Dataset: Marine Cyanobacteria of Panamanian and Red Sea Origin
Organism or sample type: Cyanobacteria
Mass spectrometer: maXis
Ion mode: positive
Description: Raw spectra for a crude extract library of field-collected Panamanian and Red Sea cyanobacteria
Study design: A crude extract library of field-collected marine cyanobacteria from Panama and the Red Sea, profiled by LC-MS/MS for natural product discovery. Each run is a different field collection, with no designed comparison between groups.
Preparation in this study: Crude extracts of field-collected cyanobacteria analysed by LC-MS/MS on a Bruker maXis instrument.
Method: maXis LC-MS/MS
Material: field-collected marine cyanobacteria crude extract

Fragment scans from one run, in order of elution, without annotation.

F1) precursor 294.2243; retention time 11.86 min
- 25-100%: 294.225
- 5-25%: 125.030; 112.021
- 0-5%: 238.166; 189.013; 153.057; 127.026

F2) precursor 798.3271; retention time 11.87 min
- 25-100%: 762.348; 434.272; 388.227
- 5-25%: 798.334; 795.423; 764.348; 763.350; 546.268; 544.258; 512.237; 508.284; 476.264; 436.272; 435.274; 432.178; 431.167; 428.167; 390.227; 378.223; 367.245; 258.137; 216.080

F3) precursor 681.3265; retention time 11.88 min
- 25-100%: 681.330; 594.278; 593.276; 549.284; 503.245
- 5-25%: 679.503; 678.498; 677.493; 636.284; 635.284; 607.289; 595.283; 575.266; 550.288; 504.254; 466.232
- 0-5%: 596.292; 576.266; 551.288; 547.261; 505.246; 186.089

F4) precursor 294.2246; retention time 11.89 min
- 25-100%: 294.226
- 5-25%: 125.029; 112.020
- 0-5%: 292.212; 165.075; 140.053; 126.036; 124.027; 105.069; 99.015; 98.011

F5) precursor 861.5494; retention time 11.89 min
- 25-100%: 861.554; 750.431; 749.426; 731.415; 694.361; 693.363; 637.298; 528.298; 527.298; 472.240; 471.236; 415.172
- 5-25%: 858.535; 752.447; 675.351; 619.288; 563.227; 416.176; 399.667; 219.174; 163.110; 149.059

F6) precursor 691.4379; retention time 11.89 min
- 25-100%: 691.439; 251.091
- 5-25%: 689.480; 688.476; 688.300; 631.414; 579.312; 520.314; 519.293; 390.243; 325.163; 307.152; 269.102; 252.093; 233.077; 223.097; 205.087; 189.088
- 0-5%: 577.346; 517.313; 354.239; 134.097

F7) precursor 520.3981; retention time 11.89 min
- 25-100%: 520.399; 296.149; 250.142
- 5-25%: 518.449; 518.379; 517.428; 456.347; 437.235; 398.299; 397.299; 278.139; 271.153; 251.197; 251.146; 191.104; 190.123; 135.102; 134.097
- 0-5%: 409.270; 311.289; 279.141; 149.100

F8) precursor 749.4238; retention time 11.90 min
- 25-100%: 388.227
- 5-25%: 746.542; 599.504; 598.505; 527.299; 471.237; 415.173; 408.251; 390.241; 389.230; 382.277; 284.226; 149.056
- 0-5%: 747.512; 731.416; 600.509; 530.335; 472.241; 334.159; 239.198; 163.110; 133.034

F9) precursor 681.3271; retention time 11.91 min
- 25-100%: 681.327; 593.276
- 5-25%: 635.286; 594.278; 550.287; 549.284; 504.245; 503.244
- 0-5%: 678.497; 677.500; 636.291; 608.297; 607.293; 595.281; 576.275; 575.264; 565.284; 534.234; 505.243; 480.253; 479.243; 465.223

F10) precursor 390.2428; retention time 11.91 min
- 25-100%: 390.243; 388.227
- 0-5%: 381.742; 294.223; 151.119; 149.025; 134.095; 71.925

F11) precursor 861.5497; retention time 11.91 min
- 25-100%: 749.426; 694.366; 693.358; 637.297; 563.228; 528.302; 527.297; 472.242; 471.236; 416.178; 415.175; 163.110
- 5-25%: 861.547; 800.513; 751.433; 750.429; 731.414; 675.350; 619.288; 267.125; 219.175; 149.059

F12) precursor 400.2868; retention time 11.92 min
- 25-100%: 354.246; 310.256
- 5-25%: 400.284; 356.246; 355.247; 322.217; 311.258; 294.220; 188.053; 145.983; 134.096
- 0-5%: 352.230; 323.223; 312.246; 272.139; 255.144; 219.099; 182.064; 179.083; 178.067; 137.026; 126.038

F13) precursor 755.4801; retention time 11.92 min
- 25-100%: 391.243; 390.243; 388.228
- 5-25%: 392.244; 389.228
- 0-5%: 752.676; 752.481; 669.323; 625.339; 505.292; 499.409; 393.244; 318.112; 315.214

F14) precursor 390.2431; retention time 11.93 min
- 25-100%: 390.244
- 5-25%: 388.228
- 0-5%: 294.226; 251.177; 240.290; 167.030; 150.028; 149.023; 134.098; 124.076

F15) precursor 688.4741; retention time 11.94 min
- 25-100%: 688.473; 686.455; 631.413; 519.290; 269.103; 251.091; 233.081; 205.086
- 5-25%: 685.465; 632.434; 632.405; 579.321; 572.383; 459.277; 407.173; 326.160; 325.163; 252.098; 223.094; 215.066; 187.077; 177.090

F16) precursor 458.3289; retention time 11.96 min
- 25-100%: 458.329; 241.251
- 5-25%: 455.330; 413.293; 412.286; 242.255; 217.124; 177.056; 176.104; 173.040; 172.040; 152.153; 144.014; 125.132; 111.117; 100.016; 97.104
- 0-5%: 337.315

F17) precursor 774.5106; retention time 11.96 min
- 25-100%: 774.513
- 5-25%: 772.491; 756.576; 755.592; 715.496; 714.488; 662.400; 655.477; 615.503; 602.361; 520.281; 374.164; 372.232; 334.166; 332.137; 316.151; 306.172; 298.146; 288.160; 277.110; 270.151; 183.139

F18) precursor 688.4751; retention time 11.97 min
- 25-100%: 688.474; 631.414; 571.394; 308.148; 269.102; 251.091; 233.079; 205.084
- 5-25%: 686.459; 628.461; 519.293; 459.271; 326.166; 325.160; 270.104; 234.083; 223.094; 215.067; 188.084; 187.077; 159.079; 131.084

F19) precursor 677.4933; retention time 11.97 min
- 25-100%: 677.491; 593.274; 549.285; 503.241
- 5-25%: 675.461; 674.458; 636.283; 608.294; 595.280; 594.279; 575.262; 565.274; 550.288; 504.250; 501.224; 491.221; 422.235; 248.135; 233.122; 179.087
- 0-5%: 430.679; 242.154

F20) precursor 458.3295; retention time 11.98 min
- 25-100%: 458.331; 241.252
- 5-25%: 412.286; 242.256; 172.041; 97.100
- 0-5%: 367.241; 320.211; 243.257; 177.052; 176.110; 128.052; 125.133; 111.117; 100.022

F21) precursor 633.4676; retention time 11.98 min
- 25-100%: 633.472; 630.381; 318.113
- 5-25%: 631.383; 630.460; 593.236; 516.141; 507.332; 391.250; 390.243; 377.227; 367.824; 336.041; 319.114; 243.123; 237.117; 170.092
- 0-5%: 630.298; 588.342; 376.227; 372.234; 274.119

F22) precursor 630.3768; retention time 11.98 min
- 25-100%: 630.378; 318.114
- 5-25%: 628.438; 628.344; 627.436; 536.342; 510.414; 471.424; 435.242; 390.244; 377.240; 376.230; 373.262; 372.233; 358.223; 319.114; 252.141; 200.154; 200.099; 173.159; 155.073; 140.049

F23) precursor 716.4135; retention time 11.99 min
- 25-100%: 716.416; 313.273; 306.114
- 5-25%: 714.506; 714.486; 714.438; 714.395; 713.469; 712.625; 607.331; 556.520; 533.270; 488.328; 390.248; 318.111; 314.281; 309.114; 308.111; 307.115; 262.122; 236.138; 177.091

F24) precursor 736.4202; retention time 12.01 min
- 25-100%: 736.421; 425.159; 424.154
- 5-25%: 734.577; 734.485; 734.442; 733.554; 733.489; 732.575; 695.436; 618.379; 426.152; 397.155; 396.166; 381.167; 380.169; 313.266; 306.111; 249.089; 239.238; 184.072; 137.144

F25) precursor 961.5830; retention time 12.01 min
- 25-100%: 961.582
- 5-25%: 959.599; 943.579; 900.592; 899.597; 706.344; 705.358; 659.358; 605.414; 551.346; 382.285; 358.160; 313.271; 264.072
- 0-5%: 786.441; 660.361; 491.279; 419.300; 398.203

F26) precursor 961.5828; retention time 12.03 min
- 25-100%: 961.587
- 5-25%: 959.588; 958.612; 943.592; 799.525; 706.371; 705.339; 660.362; 659.354; 616.499; 605.401; 507.327; 425.150; 424.154; 405.135; 382.279; 360.349; 313.274; 310.136; 247.200; 219.081
- 0-5%: 414.206

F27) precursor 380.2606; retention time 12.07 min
- 25-100%: 380.262; 339.218; 338.216; 320.204
- 5-25%: 340.208; 335.228; 334.217; 321.207; 307.853; 302.196; 264.271; 250.126; 236.105; 208.076; 194.064; 168.047; 166.034; 154.012; 153.022; 152.017; 139.051; 128.015

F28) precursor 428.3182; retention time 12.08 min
- 25-100%: 428.319; 269.283
- 5-25%: 426.296; 426.176; 425.375; 411.365; 382.268; 380.264; 270.287; 268.803; 213.169; 160.043; 142.128; 111.118
- 0-5%: 384.280; 165.089

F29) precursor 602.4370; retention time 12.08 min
- 25-100%: 602.438; 545.380; 493.275; 433.257; 225.076; 207.066; 189.054; 179.069; 161.060
- 5-25%: 600.424; 546.380; 490.313; 488.300; 434.260; 412.284; 411.274; 321.129; 299.144; 226.080; 208.069; 197.080; 133.065

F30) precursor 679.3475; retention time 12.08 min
- 25-100%: 679.347; 633.301; 559.268
- 5-25%: 677.483; 677.447; 676.489; 675.469; 659.647; 634.312; 593.273; 588.272; 587.265; 577.276; 561.274; 560.273; 550.296; 549.279; 485.230; 461.344; 404.230; 306.128; 233.119

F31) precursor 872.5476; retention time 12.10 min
- 25-100%: 872.549; 372.184
- 5-25%: 869.719; 858.489; 813.548; 812.523; 640.378; 537.385; 451.302; 446.251; 391.194; 390.190; 344.189; 326.175; 308.165; 293.157; 252.133; 244.176; 219.134; 215.131; 153.057; 134.105

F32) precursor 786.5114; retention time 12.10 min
- 25-100%: 786.513
- 5-25%: 768.609; 728.520; 727.524; 727.477; 726.481; 674.385; 615.402; 614.355; 554.336; 531.297; 441.289; 364.174; 346.161; 328.153; 318.168; 306.112; 305.147; 300.160; 284.158; 282.148; 272.163

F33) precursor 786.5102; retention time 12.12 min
- 25-100%: 786.513; 346.167
- 5-25%: 727.506; 726.487; 675.414; 674.385; 364.175; 347.165; 328.156; 318.170; 282.149; 272.158
- 0-5%: 784.490; 783.607; 783.557; 783.471; 782.512; 615.366; 308.108; 300.159; 252.137; 189.092

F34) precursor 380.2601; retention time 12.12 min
- 25-100%: 380.264; 334.219
- 5-25%: 335.222; 316.209; 264.146; 194.066; 166.034; 153.024; 152.016; 140.016; 128.019
- 0-5%: 338.213; 336.214; 292.172; 278.167; 238.132; 222.095; 208.080; 180.050; 154.031; 140.061; 95.083

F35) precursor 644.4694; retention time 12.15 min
- 25-100%: 391.250; 390.247
- 5-25%: 392.248; 372.235; 358.218
- 0-5%: 642.466; 641.338; 373.238; 359.228; 147.114; 145.102; 141.038; 140.050; 131.090; 121.100; 97.010; 93.080

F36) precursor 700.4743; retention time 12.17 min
- 25-100%: 700.476
- 5-25%: 698.433; 697.482; 697.347; 696.344; 641.453; 640.451; 595.282; 589.341; 588.355; 528.330; 526.521; 518.507; 504.247; 355.248; 320.146; 313.274; 302.135; 274.147; 258.144; 237.105; 230.150

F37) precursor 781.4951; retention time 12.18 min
- 25-100%: 402.242
- 5-25%: 781.493; 779.571; 779.513; 762.631; 727.510; 726.488; 674.383; 614.368; 500.405; 420.237; 408.258; 404.247; 403.252; 347.724; 346.166; 328.155; 318.167; 300.158; 282.145; 226.160; 145.103

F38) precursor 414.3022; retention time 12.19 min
- 25-100%: 414.301; 369.263; 368.261; 324.271; 296.240
- 5-25%: 370.254; 325.273; 323.217; 322.220; 304.222; 299.246; 298.244; 297.244; 294.224; 266.157; 252.144; 210.107; 163.080; 150.132; 140.016; 127.049; 125.997

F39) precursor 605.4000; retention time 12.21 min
- 25-100%: 605.402; 603.457; 602.442
- 5-25%: 603.272; 602.514; 588.431; 585.304; 546.398; 545.376; 493.271; 474.322; 429.792; 397.154; 225.082; 207.062; 188.054; 156.086; 143.076

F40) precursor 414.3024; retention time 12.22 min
- 25-100%: 369.264; 368.259; 324.273; 296.240
- 5-25%: 414.306; 370.264; 366.240; 325.275; 322.221; 298.234; 297.244; 295.227; 294.226; 252.144; 210.096; 196.086; 188.050; 173.947; 168.048; 140.015; 126.001; 125.088

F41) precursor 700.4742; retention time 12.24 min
- 25-100%: 700.477
- 5-25%: 641.458; 640.456; 588.347; 528.333; 320.148; 274.144; 256.131
- 0-5%: 698.454; 697.494; 589.357; 529.334; 476.223; 416.209; 321.151; 302.136; 292.157; 275.151; 246.151; 230.151; 228.139; 216.098

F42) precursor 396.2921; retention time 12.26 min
- 25-100%: 396.293
- 5-25%: 342.242; 322.257; 112.021; 104.999
- 0-5%: 394.213; 265.268; 264.277; 194.192; 188.051; 186.060; 140.063; 135.033; 133.035; 113.021; 111.991

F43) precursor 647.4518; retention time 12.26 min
- 25-100%: 647.454; 391.251; 390.246
- 5-25%: 645.473; 629.489; 536.330; 535.323; 423.204; 392.244; 372.236; 358.219; 354.244; 306.114; 179.135; 145.098; 143.085; 140.052; 93.067
- 0-5%: 537.320; 374.232; 373.239; 131.089

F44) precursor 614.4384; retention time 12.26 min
- 25-100%: 614.439; 503.318; 502.313
- 5-25%: 612.339; 594.296; 558.797; 557.821; 487.181; 443.866; 390.248; 390.191; 358.208; 315.076; 312.329; 239.046; 238.067; 202.164; 193.153; 139.109; 134.095; 122.097; 118.121

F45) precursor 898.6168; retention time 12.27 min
- 25-100%: 520.369; 519.366
- 5-25%: 623.286; 591.258; 521.366; 407.242
- 0-5%: 564.258; 563.271; 559.236; 542.386; 536.200; 531.221; 515.408; 514.369; 464.275; 388.183; 378.249; 331.132; 273.006; 233.147; 204.160; 137.041

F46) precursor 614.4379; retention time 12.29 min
- 25-100%: 614.441
- 5-25%: 596.533; 595.778; 504.328; 503.323; 502.313; 390.240; 390.193; 219.097
- 0-5%: 611.331; 577.306; 559.389; 450.291; 447.266; 416.225; 372.172; 359.234; 332.354; 296.256; 153.089; 134.099; 108.024

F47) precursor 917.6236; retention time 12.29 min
- 25-100%: 917.631; 914.672
- 5-25%: 915.624; 915.581; 914.597; 913.686; 859.624; 857.615; 799.533; 677.973; 640.295; 639.278; 608.253; 589.392; 579.261; 565.241; 552.274; 504.260; 445.284; 424.158; 351.106; 305.101

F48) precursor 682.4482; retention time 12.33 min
- 25-100%: 682.449; 314.276; 313.274
- 5-25%: 680.445; 665.427; 465.328; 352.168; 257.247; 252.138; 239.233; 226.091; 141.162; 135.116
- 0-5%: 680.484; 666.425; 444.223; 421.254; 353.212; 315.279; 279.128; 95.084; 93.071

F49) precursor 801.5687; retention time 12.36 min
- 25-100%: 801.569
- 5-25%: 799.692; 799.617; 799.535; 799.474; 798.957; 798.620; 797.582; 745.481; 740.531; 570.597; 456.257; 436.387; 397.186; 390.238; 354.251; 333.101; 313.277; 298.111; 189.059; 184.073; 104.109

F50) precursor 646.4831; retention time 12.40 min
- 25-100%: 390.246
- 5-25%: 646.484; 391.250; 373.239; 372.236; 358.220; 131.084
- 0-5%: 644.465; 643.474; 630.622; 628.468; 535.328; 392.245; 359.224; 354.247; 294.219; 152.051; 139.028; 134.097; 117.071; 111.025; 105.070

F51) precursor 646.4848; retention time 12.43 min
- 25-100%: 646.482; 391.247; 390.246; 372.238
- 5-25%: 644.478; 643.442; 630.625; 628.470; 393.240; 392.247; 373.236; 358.218; 354.243; 294.220; 145.097; 137.038; 135.113; 119.082; 117.069; 105.070; 99.025; 97.007

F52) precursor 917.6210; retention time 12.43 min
- 25-100%: 917.630; 639.282; 579.257
- 5-25%: 915.668; 915.599; 914.658; 914.601; 900.564; 886.552; 885.547; 859.638; 858.617; 857.606; 844.534; 608.261; 607.259; 591.276; 565.242; 551.263; 522.259; 351.110; 313.276

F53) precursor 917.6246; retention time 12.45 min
- 25-100%: 917.630; 579.255
- 5-25%: 915.619; 914.671; 886.548; 858.620; 857.616; 801.567; 640.287; 639.283; 607.253; 589.239; 580.270; 565.242; 552.272; 551.266; 448.190; 424.160; 402.190; 352.112; 351.109; 305.103

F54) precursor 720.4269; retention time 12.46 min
- 25-100%: 720.425; 410.174; 409.166; 408.161; 364.173
- 5-25%: 717.535; 717.497; 716.536; 706.573; 607.336; 420.243; 411.158; 368.170; 367.206; 322.294; 313.269; 306.113; 304.102; 250.121; 159.116; 157.096; 138.140

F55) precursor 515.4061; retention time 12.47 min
- 25-100%: 515.406; 237.110; 193.119
- 5-25%: 194.124
- 0-5%: 513.355; 513.298; 471.415; 413.265; 369.240; 322.273; 302.195; 283.080; 273.049; 197.085; 195.126; 188.055; 111.121

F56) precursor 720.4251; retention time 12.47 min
- 25-100%: 720.427; 409.163; 408.160
- 5-25%: 706.557; 410.164; 364.172; 306.111
- 0-5%: 718.528; 718.462; 717.454; 561.649; 409.953; 365.171; 330.081; 320.203; 262.122; 247.069; 224.104; 194.072; 192.087; 109.099; 99.031

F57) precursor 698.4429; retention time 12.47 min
- 25-100%: 698.448; 314.273; 313.275
- 5-25%: 696.496; 695.483; 682.560; 682.438; 681.447; 655.241; 520.517; 460.211; 444.229; 443.200; 442.202; 368.166; 353.229; 350.159; 264.268; 257.243; 239.239; 131.082; 95.083

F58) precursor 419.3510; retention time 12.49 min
- 25-100%: 419.354; 153.055
- 5-25%: 417.253; 416.262; 406.952; 394.827; 294.228; 192.890; 154.059; 141.056; 125.061
- 0-5%: 417.174; 303.056; 300.176; 206.163; 142.061; 112.017

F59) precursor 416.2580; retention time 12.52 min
- 25-100%: 416.260; 153.055
- 5-25%: 414.347; 109.068
- 0-5%: 413.275; 288.170; 188.050; 154.059

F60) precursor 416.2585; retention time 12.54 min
- 25-100%: 416.260
- 5-25%: 153.055
- 0-5%: 413.273; 408.178; 399.217; 390.241; 274.164; 206.157; 206.131; 172.166; 149.021; 111.892; 105.070; 99.043

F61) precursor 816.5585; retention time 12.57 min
- 25-100%: 816.557; 814.556; 813.556; 759.508; 601.414; 539.261; 410.178; 362.156; 323.111; 306.106; 305.104; 231.101
- 5-25%: 813.681; 707.393; 706.518; 535.263; 392.171; 316.157; 287.086; 281.170; 277.105; 259.096

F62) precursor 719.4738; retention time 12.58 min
- 25-100%: 719.475; 717.490; 716.551; 716.453; 715.525; 658.469; 607.350; 465.328; 411.178; 410.178; 390.251; 345.225; 278.285; 249.078; 221.085; 135.102
- 5-25%: 717.636; 466.255; 408.167; 404.284; 319.230; 314.273

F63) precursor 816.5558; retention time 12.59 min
- 25-100%: 816.557; 759.499; 539.266; 392.166; 323.114; 305.101
- 5-25%: 814.549; 813.557; 760.505; 757.538; 756.534; 707.398; 540.266; 410.178; 379.169; 362.156; 324.113; 288.095; 287.091; 277.110; 265.113; 259.093
